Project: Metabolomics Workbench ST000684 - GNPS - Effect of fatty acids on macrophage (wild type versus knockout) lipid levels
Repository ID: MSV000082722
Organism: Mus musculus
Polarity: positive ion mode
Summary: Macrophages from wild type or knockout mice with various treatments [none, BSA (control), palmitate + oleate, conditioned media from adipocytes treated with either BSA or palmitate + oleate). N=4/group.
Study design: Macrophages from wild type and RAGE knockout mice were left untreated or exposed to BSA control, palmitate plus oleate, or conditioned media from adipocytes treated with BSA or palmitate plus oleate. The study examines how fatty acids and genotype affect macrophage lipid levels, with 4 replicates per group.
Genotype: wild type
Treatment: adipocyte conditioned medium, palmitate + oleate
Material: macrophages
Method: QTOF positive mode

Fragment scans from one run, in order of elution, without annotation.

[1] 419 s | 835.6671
184.0737:17 494.3027:7 611.5425:1 651.5397:2 652.5359:3 734.5643:1 746.6069:1 747.6162:1 748.6161:3 762.5746:1 776.5223:4 777.6246:1 832.9908:1 835.6608:100

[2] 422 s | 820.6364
184.0728:15 679.5656:5 762.6004:100 820.6312:50

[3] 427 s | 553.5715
252.2685:8 253.2726:8 264.2686:65 265.2720:68 282.2790:11 283.2831:12 505.5162:8 517.5182:24 535.5274:100

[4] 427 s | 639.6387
88.1133:36 264.2659:5 264.2839:1 516.5062:3 524.4779:6 534.5244:21 534.5596:1 535.5378:1 537.5370:1 552.5409:5 552.5583:2 604.5167:3 604.6028:1 621.5807:3 622.4213:3 622.5938:1 639.6364:100

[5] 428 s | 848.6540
184.0733:19 185.0769:2 789.6135:12 790.6216:93 848.6570:100

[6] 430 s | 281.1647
121.0287:4 122.0322:3 123.0329:3 149.0230:57 150.0269:73 151.0285:100 206.0905:6 207.0922:16 281.1658:20

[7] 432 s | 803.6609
125.0014:1 184.0738:20 225.0994:1 385.2733:1 386.2820:2 390.2843:1 413.2691:1 415.3252:1 418.3152:1 419.3135:1 579.5347:16 662.5579:1 760.5316:1 774.5486:1 785.6736:1 803.6642:100

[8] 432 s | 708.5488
119.0869:2 147.1170:2 161.1334:2 173.1309:2 175.1443:2 184.0783:2 203.1804:3 269.2286:2 287.2334:3 295.2473:3 313.2448:3 361.2692:8 363.2935:3 387.2899:44 673.5228:6 673.5732:2 691.5355:19 708.5555:100

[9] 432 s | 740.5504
205.1950:1 279.2603:1 313.2704:1 363.2917:12 364.2645:7 377.3026:17 378.2705:8 486.2990:2 579.5359:8 579.5582:3 599.4717:1 599.5103:12 599.5449:9 625.5280:3 722.5302:1 723.4915:2 723.5085:2 740.5571:100

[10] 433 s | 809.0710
184.0745:27 580.5264:15 581.5441:9 611.5329:4 624.5089:12 626.5844:9 654.5727:11 667.5366:6 667.5760:16 668.5696:100 668.6401:3 722.5521:6 749.5585:5 750.5416:18 750.5611:5 752.5601:6 791.6501:6 809.0613:9

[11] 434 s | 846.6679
184.0728:11 788.6166:100 846.6603:31

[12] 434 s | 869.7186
184.0731:14 684.6008:2 811.6694:100 869.7171:20
